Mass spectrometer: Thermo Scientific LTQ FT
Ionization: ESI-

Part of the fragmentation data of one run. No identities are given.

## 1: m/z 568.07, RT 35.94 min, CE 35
m/z	Abund
347.83	100
536.02	16
207.06	16
304.09	13
500.78	12
537.03	8
523.04	6
520.83	6
521.83	5
498.87	5
525.04	4
324.68	3
534.02	3
524.03	3

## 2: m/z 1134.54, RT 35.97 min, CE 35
m/z	Abund
1088.20	100

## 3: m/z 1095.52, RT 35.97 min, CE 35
m/z	Abund
1047.10	100
1048.37	83
1049.34	35
1076.16	31
1073.38	28
1075.16	25
1031.36	16
913.35	13
1060.34	13
961.20	12
966.96	12
923.02	10
938.60	10
1029.90	10

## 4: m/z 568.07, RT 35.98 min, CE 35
m/z	Abund
347.91	100
206.95	16
536.16	16
304.07	15
500.71	12
521.77	7
498.56	6
522.97	6
347.16	4
323.00	4
523.95	4
218.88	4
537.14	4
405.30	3

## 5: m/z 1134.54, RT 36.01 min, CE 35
m/z	Abund
1088.24	100

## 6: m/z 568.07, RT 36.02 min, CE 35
m/z	Abund
347.91	100
207.07	17
304.10	14
500.81	9
522.88	9
535.95	8
521.88	5
510.86	4
218.90	3
524.00	3
432.61	3
537.01	3
405.30	3
322.77	2

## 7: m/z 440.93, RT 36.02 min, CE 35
m/z	Abund
218.87	100
220.88	63
219.88	16
372.85	16
286.82	11
162.99	11
161.01	9
396.66	7
394.74	6
222.03	6
373.88	4
288.85	4
304.83	4
395.77	3

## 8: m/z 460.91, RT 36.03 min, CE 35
m/z	Abund
402.82	100
403.84	16
218.93	8
413.94	7
414.92	7
392.72	5
160.99	5
304.15	4
415.90	3
416.70	3
372.18	2
207.11	2
219.98	1

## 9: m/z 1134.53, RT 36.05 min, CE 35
m/z	Abund
1088.14	100

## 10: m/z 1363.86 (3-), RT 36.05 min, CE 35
m/z	Abund
1342.12	100
1327.40	57
1330.27	54
1330.87	54
1341.25	48
1337.58	43
1340.47	41
1336.76	39
1331.53	39
1343.07	36
1326.47	34
1320.25	29
1335.62	29
1338.34	28

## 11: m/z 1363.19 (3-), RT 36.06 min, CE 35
m/z	Abund
1330.60	100
1327.02	80
1341.91	78
1341.15	76
1342.54	66
1337.18	43
1331.65	41
1337.85	39
1336.35	33
1325.23	31
1319.07	30
1315.97	28
1340.08	27
1329.97	24

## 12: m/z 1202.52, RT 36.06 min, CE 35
m/z	Abund
1156.08	100
1154.09	2
1088.31	2
1110.42	2

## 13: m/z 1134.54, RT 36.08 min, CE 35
m/z	Abund
1088.23	100

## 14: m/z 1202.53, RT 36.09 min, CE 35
m/z	Abund
1156.12	100
1110.22	3
1088.23	3

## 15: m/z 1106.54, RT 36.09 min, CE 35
m/z	Abund
1060.27	100

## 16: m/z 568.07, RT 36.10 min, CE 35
m/z	Abund
347.85	100
206.99	19
304.14	14
500.77	11
524.36	9
521.77	8
520.79	7
522.97	6
498.71	4
218.97	4
324.89	4
404.16	3
261.15	3
536.14	3

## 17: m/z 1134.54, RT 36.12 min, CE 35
m/z	Abund
1088.23	100

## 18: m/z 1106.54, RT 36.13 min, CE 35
m/z	Abund
1060.38	100

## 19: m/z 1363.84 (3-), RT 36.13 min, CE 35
m/z	Abund
1341.51	100
1330.21	73
1342.26	68
1331.08	63
1337.39	52
1343.04	48
1336.60	44
1328.14	42
1338.18	41
1326.41	35
1340.40	35
1335.41	33
1327.17	31
1320.07	30

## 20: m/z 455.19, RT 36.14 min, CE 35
m/z	Abund
411.99	100
409.77	33
410.81	22
408.75	15
407.72	13
385.93	11
386.80	11
318.61	11
366.08	10
314.78	8
437.88	6
393.10	4
234.44	4
266.95	4

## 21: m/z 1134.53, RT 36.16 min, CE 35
m/z	Abund
1088.19	100
1089.04	1

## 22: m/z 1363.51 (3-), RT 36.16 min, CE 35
m/z	Abund
1341.53	100
1327.32	97
1330.46	87
1340.56	68
1337.68	52
1342.22	51
1331.21	46
1336.93	46
1342.92	44
1348.68	34
1331.95	33
1326.26	31
1329.36	29
1346.45	29

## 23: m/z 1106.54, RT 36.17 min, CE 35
m/z	Abund
1060.28	100

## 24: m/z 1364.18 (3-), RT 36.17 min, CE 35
m/z	Abund
1330.71	100
1341.94	82
1337.47	81
1327.50	69
1341.33	65
1342.62	62
1331.70	46
1329.71	44
1340.38	39
1326.57	36
1324.46	36
1336.52	32
1315.64	27
1343.36	26

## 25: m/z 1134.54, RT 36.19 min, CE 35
m/z	Abund
1088.19	100

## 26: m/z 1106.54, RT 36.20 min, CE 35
m/z	Abund
1060.23	100
1085.84	1

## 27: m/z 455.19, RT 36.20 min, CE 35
m/z	Abund
411.92	100
408.94	40
409.89	18
408.09	17
410.90	15
318.94	15
386.19	11
314.99	7
387.13	6
366.17	6
436.98	6
437.65	5
327.08	5
412.66	5

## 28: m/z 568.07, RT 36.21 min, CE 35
m/z	Abund
347.84	100
207.01	21
304.06	17
500.84	10
522.76	10
521.81	5
523.49	4
520.78	4
322.83	3
218.94	3
498.82	3
500.17	3
404.22	2
510.76	2

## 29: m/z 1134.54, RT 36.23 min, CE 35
m/z	Abund
1088.21	100
1086.32	2
1041.31	1

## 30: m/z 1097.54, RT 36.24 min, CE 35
m/z	Abund
1050.41	100
1060.42	93
1049.65	43
1061.37	37
1051.32	31
1062.35	19
1075.47	14
898.26	13
1030.55	10
1076.41	8
1063.76	7
1048.25	7
1078.78	6
745.93	5

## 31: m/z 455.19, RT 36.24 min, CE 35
m/z	Abund
411.89	100
408.89	43
386.86	19
408.02	13
409.88	13
318.86	12
366.02	8
385.81	7
395.09	7
305.97	6
410.76	4
387.95	3
367.48	3
396.71	3

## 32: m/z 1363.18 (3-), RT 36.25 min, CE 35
m/z	Abund
1330.62	100
1342.37	65
1341.56	62
1337.12	54
1340.65	53
1326.78	41
1327.76	36
1337.91	34
1331.49	26
1324.88	24
1323.91	22
1320.04	20
1329.66	20
1315.73	20

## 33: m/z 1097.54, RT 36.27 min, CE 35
m/z	Abund
1050.61	100
1060.26	84
1049.81	81
1051.43	47
1061.23	25
1076.31	17
933.49	15
1075.30	14
1072.15	13
899.44	12
966.11	10
1053.48	10
1052.15	9
1078.05	8

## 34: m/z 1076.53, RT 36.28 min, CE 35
m/z	Abund
1030.26	100
1029.46	19
1028.22	15

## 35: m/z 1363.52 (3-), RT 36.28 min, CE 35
m/z	Abund
1342.29	100
1331.04	73
1330.18	61
1341.11	55
1337.28	49
1327.64	39
1319.46	30
1336.31	25
1326.42	23
1334.57	23
1324.33	23
1348.32	20
1309.75	19
1325.32	19

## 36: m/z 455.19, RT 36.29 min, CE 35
m/z	Abund
411.84	100
408.96	35
409.87	28
366.00	18
318.75	17
408.07	13
386.84	12
435.48	9
385.84	9
436.90	5
394.79	5
406.24	4
370.55	4
342.19	4

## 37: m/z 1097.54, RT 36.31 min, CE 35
m/z	Abund
1050.31	100
1049.51	50
1060.38	47
1051.24	26
1078.29	16
1052.19	16
1076.18	14
1075.34	14
1076.83	12
947.37	11
933.32	10
1061.34	10
1040.54	9
977.55	7

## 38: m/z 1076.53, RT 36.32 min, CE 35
m/z	Abund
1030.20	100
1028.18	6

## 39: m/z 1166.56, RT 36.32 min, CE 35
m/z	Abund
1120.24	100
1119.30	12
1005.87	7
1006.78	2
1118.11	2
1073.45	1

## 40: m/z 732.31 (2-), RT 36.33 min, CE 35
m/z	Abund
709.08	100
686.14	27
686.81	7

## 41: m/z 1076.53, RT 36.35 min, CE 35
m/z	Abund
1030.22	100
1028.27	3

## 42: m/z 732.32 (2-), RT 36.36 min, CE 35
m/z	Abund
709.24	100
686.30	44
708.63	10

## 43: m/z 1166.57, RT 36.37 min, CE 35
m/z	Abund
1120.44	100
1119.73	24
1005.85	8
1118.52	3
1006.92	1
1073.51	1

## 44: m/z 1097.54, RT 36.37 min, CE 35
m/z	Abund
1050.24	100
1051.26	77
1049.36	45
1060.31	40
1062.39	24
1052.21	16
933.43	15
1076.46	14
1078.29	13
1077.54	13
1061.37	11
1021.40	9
964.30	9
888.75	9

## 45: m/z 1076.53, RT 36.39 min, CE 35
m/z	Abund
1030.27	100
1028.34	1

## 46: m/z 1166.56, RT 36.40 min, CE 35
m/z	Abund
1120.18	100
1005.88	8
1118.53	5
1006.83	2
1073.55	1

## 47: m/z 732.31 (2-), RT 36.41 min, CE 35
m/z	Abund
709.14	100
686.27	32
707.94	3

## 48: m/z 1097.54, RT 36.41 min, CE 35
m/z	Abund
1050.28	100
1051.26	46
1048.95	41
1062.41	31
1060.00	26
790.44	13
1052.64	11
1060.83	11
933.29	10
966.25	8
804.66	8
1030.80	7
933.89	7
1032.62	7

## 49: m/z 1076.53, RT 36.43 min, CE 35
m/z	Abund
1030.23	100
1028.35	1

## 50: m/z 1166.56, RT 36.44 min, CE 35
m/z	Abund
1120.20	100
1005.77	13
1119.24	10
1006.74	3
1118.11	2
1120.89	1

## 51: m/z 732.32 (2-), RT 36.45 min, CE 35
m/z	Abund
708.99	100
686.34	49
709.67	22
685.74	8
707.86	3
684.49	2
664.64	2
662.42	1
689.36	1

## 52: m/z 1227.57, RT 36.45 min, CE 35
m/z	Abund
1065.29	100
1047.38	20
1064.63	6
1063.35	4
1180.33	4
1066.36	3
1179.36	3
1181.46	1

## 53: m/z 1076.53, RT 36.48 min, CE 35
m/z	Abund
1030.28	100

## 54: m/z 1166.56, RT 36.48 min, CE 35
m/z	Abund
1120.15	100
1005.86	11
1006.89	2
1118.19	2

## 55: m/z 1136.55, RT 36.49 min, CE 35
m/z	Abund
1090.21	100
1088.25	7
1041.17	4
857.24	2
1042.19	2
631.26	2
1081.25	2
858.20	2

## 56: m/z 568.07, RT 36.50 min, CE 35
m/z	Abund
347.80	100
206.99	19
304.02	17
500.83	10
523.08	7
521.72	6
499.92	4
508.88	3
520.84	3
524.65	3
218.84	3
497.76	2
509.87	2
432.78	2

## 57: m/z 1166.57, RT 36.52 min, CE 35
m/z	Abund
1120.25	100
1005.79	8
1119.23	3
906.05	1

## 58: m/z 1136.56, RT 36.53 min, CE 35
m/z	Abund
1090.28	100
1089.56	9
1088.22	4
1041.32	4
857.31	2
631.17	1
858.22	1
1081.42	1

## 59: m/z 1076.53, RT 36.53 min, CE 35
m/z	Abund
1030.27	100
898.36	2

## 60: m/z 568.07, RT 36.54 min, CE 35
m/z	Abund
347.83	100
207.08	14
500.56	12
304.11	11
522.28	9
523.15	8
498.78	8
348.86	6
520.89	4
508.88	4
404.14	2
506.90	2
218.89	2
485.02	2

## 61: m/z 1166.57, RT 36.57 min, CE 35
m/z	Abund
1120.23	100
1005.83	9
1118.23	1

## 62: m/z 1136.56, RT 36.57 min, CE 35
m/z	Abund
1090.24	100
1088.29	5
1041.14	3
857.32	3
1042.22	2
858.42	2
631.28	1
1081.35	1

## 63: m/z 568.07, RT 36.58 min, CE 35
m/z	Abund
347.89	100
206.91	24
304.06	17
500.60	12
520.94	5
508.77	4
499.67	4
523.08	4
322.89	3
535.78	3
521.92	3
509.76	3
498.87	3
218.83	3

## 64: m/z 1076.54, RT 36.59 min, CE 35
m/z	Abund
1030.29	100
1029.66	5
898.29	2

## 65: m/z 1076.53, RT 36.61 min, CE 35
m/z	Abund
1030.28	100
898.30	1

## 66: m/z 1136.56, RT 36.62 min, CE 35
m/z	Abund
1090.28	100
1089.67	19
1088.25	9
1041.20	5
857.25	4
858.25	2
1081.76	2
631.18	1

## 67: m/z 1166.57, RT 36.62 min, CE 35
m/z	Abund
1120.35	100
1119.72	35
1005.80	29
1006.84	6
1030.31	4
1118.52	4
906.09	2
1121.22	2
1122.16	2
1098.07	1
870.20	1

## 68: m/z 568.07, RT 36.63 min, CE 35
m/z	Abund
347.91	100
304.05	18
207.10	13
500.82	9
522.71	7
498.74	6
524.62	6
521.00	6
349.04	5
218.98	5
508.78	3
521.86	3
322.96	3
549.64	2

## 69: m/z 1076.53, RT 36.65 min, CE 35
m/z	Abund
1030.22	100

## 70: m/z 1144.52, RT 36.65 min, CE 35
m/z	Abund
1098.22	100
1097.59	11
1030.25	3
1052.28	2
1096.17	1

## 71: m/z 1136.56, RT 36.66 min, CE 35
m/z	Abund
1090.26	100
1088.25	29
1089.43	18
1041.24	6
857.49	3
1066.38	3
858.37	2
1030.53	2
1081.30	2
1042.33	2
632.15	1
1082.47	1
631.42	1

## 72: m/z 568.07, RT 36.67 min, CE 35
m/z	Abund
347.78	100
207.02	17
304.04	17
500.86	7
522.22	6
498.75	5
218.90	4
324.64	4
521.21	4
432.81	3
348.92	3
322.78	3
510.84	3
548.69	2

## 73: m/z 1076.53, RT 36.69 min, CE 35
m/z	Abund
1030.24	100

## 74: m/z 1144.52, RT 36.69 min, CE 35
m/z	Abund
1098.11	100
1052.27	2
1030.25	2
1096.36	1

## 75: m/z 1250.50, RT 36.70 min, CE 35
m/z	Abund
1030.28	100
1031.36	33
898.27	10
868.34	9
869.37	3
899.33	3
1202.10	2
1213.27	2
1211.44	1
1085.38	1
670.06	1

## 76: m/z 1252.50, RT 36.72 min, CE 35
m/z	Abund
1030.39	100
1031.27	36
1032.28	10
898.34	8
868.26	7
899.37	3
869.31	2
1033.26	2
870.38	1

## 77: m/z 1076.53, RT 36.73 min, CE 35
m/z	Abund
1030.23	100

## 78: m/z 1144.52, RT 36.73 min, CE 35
m/z	Abund
1098.10	100
1030.31	2
1052.34	2
1096.19	1

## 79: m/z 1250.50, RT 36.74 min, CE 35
m/z	Abund
1030.26	100
1031.25	37
868.33	9
898.26	9
869.35	4
899.40	3
1211.48	1
1202.86	1
1201.95	1
670.16	1

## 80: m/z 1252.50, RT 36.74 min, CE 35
m/z	Abund
1030.23	100
1031.28	44
1032.25	11
868.33	6
898.25	6
899.37	3
869.33	3
1033.35	3

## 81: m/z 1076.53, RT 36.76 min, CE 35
m/z	Abund
1030.26	100

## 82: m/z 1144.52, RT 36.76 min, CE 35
m/z	Abund
1098.14	100
1052.37	2
1030.34	2
1096.16	1

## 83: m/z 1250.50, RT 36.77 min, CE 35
m/z	Abund
1030.30	100
1031.24	34
868.26	9
898.32	8
869.35	3
899.31	3
1211.32	1
1201.93	1

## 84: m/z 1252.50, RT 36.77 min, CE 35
m/z	Abund
1030.31	100
1031.29	48
1032.31	9
898.30	7
868.24	7
869.36	3
899.30	2
1033.31	2

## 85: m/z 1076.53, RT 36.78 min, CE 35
m/z	Abund
1030.26	100

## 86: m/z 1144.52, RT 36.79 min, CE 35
m/z	Abund
1098.16	100
1030.24	2
1052.37	1
1096.34	1

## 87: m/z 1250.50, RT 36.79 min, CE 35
m/z	Abund
1030.29	100
1031.23	30
898.32	9
868.29	8
869.28	3
899.35	2
1202.07	1

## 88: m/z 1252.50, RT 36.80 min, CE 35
m/z	Abund
1030.28	100
1031.31	52
1032.31	12
868.26	7
898.32	7
899.41	3
869.28	3
1033.32	2

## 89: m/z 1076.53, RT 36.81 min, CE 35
m/z	Abund
1030.27	100

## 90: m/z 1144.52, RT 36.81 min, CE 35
m/z	Abund
1098.14	100
1030.32	2
1052.30	2
1096.32	1

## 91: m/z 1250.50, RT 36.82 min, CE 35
m/z	Abund
1030.30	100
1031.25	33
898.28	8
868.27	8
869.38	3
899.48	3
1202.06	1
670.06	1
